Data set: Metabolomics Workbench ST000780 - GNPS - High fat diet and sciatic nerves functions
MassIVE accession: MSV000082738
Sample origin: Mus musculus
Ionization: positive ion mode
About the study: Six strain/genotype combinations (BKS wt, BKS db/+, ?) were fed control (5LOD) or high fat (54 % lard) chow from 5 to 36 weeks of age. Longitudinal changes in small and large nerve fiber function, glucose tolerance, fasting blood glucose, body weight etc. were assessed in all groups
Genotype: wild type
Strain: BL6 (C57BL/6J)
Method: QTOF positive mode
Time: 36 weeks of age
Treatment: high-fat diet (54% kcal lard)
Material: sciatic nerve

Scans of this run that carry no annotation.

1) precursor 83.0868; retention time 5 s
(53.038, 0.08) (53.044, 0.05) (55.054, 1.00)

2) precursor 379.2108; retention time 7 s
(149.022, 0.22) (154.933, 0.08) (195.038, 0.06) (196.944, 0.20) (214.953, 1.00) (232.965, 0.09) (256.963, 0.30) (256.998, 0.22) (257.967, 0.09) (258.960, 0.34) (258.982, 0.06) (279.089, 0.11) (280.094, 0.25) (319.002, 0.16)

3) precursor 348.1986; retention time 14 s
(69.031, 0.06) (98.979, 0.02) (100.109, 0.02) (113.054, 1.00) (252.983, 0.03) (276.884, 0.22) (277.202, 0.03) (294.889, 0.12) (295.208, 0.04) (313.256, 0.16) (330.984, 0.07) (331.159, 0.10) (331.204, 0.04) (331.271, 0.09)

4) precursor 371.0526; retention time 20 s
(59.059, 0.23) (116.961, 0.58) (129.046, 0.09) (159.003, 0.12) (178.021, 0.09) (195.026, 1.00) (227.165, 0.12) (250.794, 0.08) (268.253, 0.40) (268.937, 0.16) (292.990, 0.18) (310.982, 0.24) (328.988, 0.17) (353.023, 0.27)

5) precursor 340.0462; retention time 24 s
(71.039, 0.25) (112.895, 0.45) (114.961, 0.19) (158.998, 0.37) (177.050, 0.39) (179.041, 1.00) (181.033, 0.13) (192.012, 0.16) (207.986, 0.68) (241.997, 0.87) (242.011, 0.15) (242.080, 0.67) (254.855, 0.19) (303.915, 0.21)

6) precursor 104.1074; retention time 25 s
(56.052, 0.01) (57.891, 0.01) (58.068, 0.54) (59.076, 0.04) (60.084, 0.61) (104.109, 1.00)

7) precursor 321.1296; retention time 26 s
(94.929, 0.01) (96.926, 0.02) (124.924, 0.01) (136.940, 0.08) (138.938, 0.28) (140.936, 0.12) (220.943, 0.12) (222.895, 0.03) (222.945, 0.06) (222.987, 0.11) (236.915, 0.04) (238.913, 0.08) (276.896, 0.03) (321.132, 1.00)

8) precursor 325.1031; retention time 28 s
(88.088, 0.03) (160.900, 0.06) (166.953, 0.09) (168.945, 0.01) (208.938, 0.03) (325.105, 1.00)

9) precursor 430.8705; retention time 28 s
(136.940, 0.87) (234.917, 1.00) (272.869, 0.01) (272.950, 0.02) (331.841, 0.02) (332.893, 0.70) (430.872, 0.07)

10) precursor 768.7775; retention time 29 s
(176.871, 0.21) (234.920, 0.12) (294.921, 0.45) (294.937, 0.21) (392.890, 0.24) (392.907, 1.00) (490.881, 0.67) (572.840, 0.19) (572.894, 0.58) (670.829, 0.10) (670.871, 0.21) (708.737, 0.11) (708.763, 0.11) (768.777, 0.34)

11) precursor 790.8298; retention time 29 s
(234.915, 0.07) (316.919, 0.04) (414.894, 0.01) (414.906, 0.03) (424.713, 0.04) (496.898, 0.05) (605.549, 1.00) (692.825, 0.01) (730.616, 0.01) (772.742, 0.04)

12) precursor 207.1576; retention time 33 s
(59.050, 0.20) (73.066, 1.00) (79.058, 0.01) (81.065, 0.02) (105.072, 0.01) (131.109, 0.35) (143.093, 0.06) (149.096, 0.03) (151.100, 0.03) (175.146, 0.03) (189.095, 0.02) (189.147, 0.07) (191.003, 0.04) (207.159, 0.33)

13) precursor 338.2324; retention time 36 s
(59.063, 0.10) (93.072, 0.04) (100.112, 1.00) (158.011, 0.03) (195.038, 0.25) (278.953, 0.19) (279.092, 0.08) (279.150, 0.11) (280.094, 0.25) (338.237, 0.29)

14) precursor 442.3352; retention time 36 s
(57.036, 0.02) (59.052, 0.11) (59.072, 0.02) (100.113, 0.01) (117.089, 0.02) (117.096, 0.06) (175.132, 0.16) (196.044, 0.03) (233.176, 0.07) (367.264, 0.03) (407.300, 0.01) (425.260, 0.07) (425.310, 1.00)

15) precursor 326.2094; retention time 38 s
(88.074, 0.04) (100.111, 0.06) (149.098, 0.06) (151.054, 0.05) (151.148, 0.02) (181.013, 0.04) (208.103, 0.02) (266.146, 0.08) (273.127, 0.02) (291.199, 0.03) (309.165, 0.06) (309.200, 0.05) (309.229, 0.02) (326.210, 1.00)

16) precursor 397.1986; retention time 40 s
(71.095, 0.04) (119.086, 0.81) (149.022, 0.40) (150.026, 0.11) (216.958, 0.08) (256.962, 0.11) (277.027, 0.11) (294.961, 0.05) (337.107, 0.04) (337.177, 0.08) (380.196, 0.08) (380.217, 0.06) (380.238, 0.04) (397.197, 1.00)

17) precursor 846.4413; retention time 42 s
(119.086, 0.12) (135.081, 0.03) (281.139, 0.06) (295.117, 0.01) (397.200, 0.02) (415.211, 1.00) (432.237, 0.46) (846.439, 0.18)

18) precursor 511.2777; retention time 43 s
(97.077, 0.57) (97.106, 0.04) (119.089, 0.04) (133.085, 0.03) (182.940, 0.04) (214.953, 0.01) (304.873, 0.13) (370.860, 0.07) (390.973, 0.46) (408.977, 0.02) (437.202, 0.08) (453.164, 0.34) (453.186, 0.03) (511.282, 1.00)

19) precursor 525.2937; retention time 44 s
(111.069, 0.04) (111.092, 1.00) (195.032, 0.02) (237.085, 0.03) (298.963, 0.04) (415.213, 0.06) (465.017, 0.02) (525.290, 0.38)

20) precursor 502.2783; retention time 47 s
(70.067, 0.01) (88.077, 0.36) (119.086, 0.16) (133.065, 0.01) (135.080, 0.04) (281.138, 0.03) (295.117, 0.01) (397.205, 0.01) (415.211, 0.31) (500.678, 0.01) (502.279, 1.00)

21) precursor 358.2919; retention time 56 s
(85.029, 0.16) (98.976, 0.03) (152.060, 0.02) (196.920, 0.06) (197.200, 0.03) (215.032, 0.03) (229.043, 0.04) (238.018, 0.02) (256.963, 0.38) (265.066, 0.04) (274.981, 0.06) (299.215, 0.02) (341.094, 0.77) (358.296, 1.00)

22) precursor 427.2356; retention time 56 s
(59.062, 0.32) (100.116, 0.03) (159.082, 0.03) (195.036, 0.02) (232.989, 0.04) (240.156, 0.03) (253.192, 0.02) (322.974, 0.03) (337.868, 0.03) (344.987, 0.03) (364.969, 0.04) (367.230, 0.04) (410.315, 0.07) (427.237, 1.00)

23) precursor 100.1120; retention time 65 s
(53.041, 0.04) (55.057, 1.00) (83.087, 0.71) (100.114, 0.54)

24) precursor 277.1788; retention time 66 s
(59.062, 0.19) (98.976, 0.78) (131.085, 0.18) (157.018, 0.57) (157.051, 0.15) (158.015, 0.58) (159.119, 0.16) (179.104, 0.30) (203.110, 0.18) (217.022, 0.31) (217.048, 0.14) (221.114, 0.52) (235.170, 0.72) (277.179, 1.00)

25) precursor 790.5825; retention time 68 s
(59.053, 0.01) (117.095, 0.03) (175.133, 0.02) (233.178, 0.04) (291.213, 0.01) (394.292, 0.02) (526.314, 0.01) (605.547, 0.59) (773.568, 0.13) (790.584, 1.00)

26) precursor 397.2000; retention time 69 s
(69.038, 0.04) (85.032, 0.02) (111.042, 0.03) (119.085, 0.80) (129.056, 0.02) (135.079, 0.06) (149.023, 0.07) (150.024, 0.03) (199.108, 0.02) (216.948, 0.08) (256.963, 0.07) (263.127, 0.88) (380.231, 0.04) (397.201, 1.00)

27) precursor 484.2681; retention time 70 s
(69.035, 0.03) (83.052, 0.05) (85.024, 0.01) (88.076, 0.37) (100.112, 0.02) (111.044, 0.07) (119.085, 0.15) (129.052, 0.03) (195.033, 0.03) (263.127, 0.87) (327.200, 0.07) (397.193, 0.44) (397.210, 0.32) (484.264, 1.00)

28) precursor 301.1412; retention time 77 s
(107.998, 0.01) (113.075, 0.01) (122.009, 0.01) (149.018, 0.01) (165.982, 0.07) (166.985, 0.02) (180.978, 0.16) (198.988, 0.01) (222.906, 0.01) (240.988, 0.03) (241.008, 0.02) (283.162, 0.01) (284.224, 0.01) (301.139, 1.00)

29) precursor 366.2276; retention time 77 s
(83.088, 0.03) (88.078, 1.00) (100.114, 0.11) (149.026, 0.08) (157.103, 0.06) (195.039, 0.03) (201.045, 0.14) (219.063, 0.05) (279.093, 0.69) (321.285, 0.08) (331.257, 0.04) (349.270, 0.10) (349.291, 0.08) (366.230, 0.65)

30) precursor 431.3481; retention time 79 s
(59.062, 0.66) (116.967, 0.08) (134.978, 0.02) (195.035, 0.17) (237.082, 0.26) (256.984, 0.01) (431.346, 1.00)
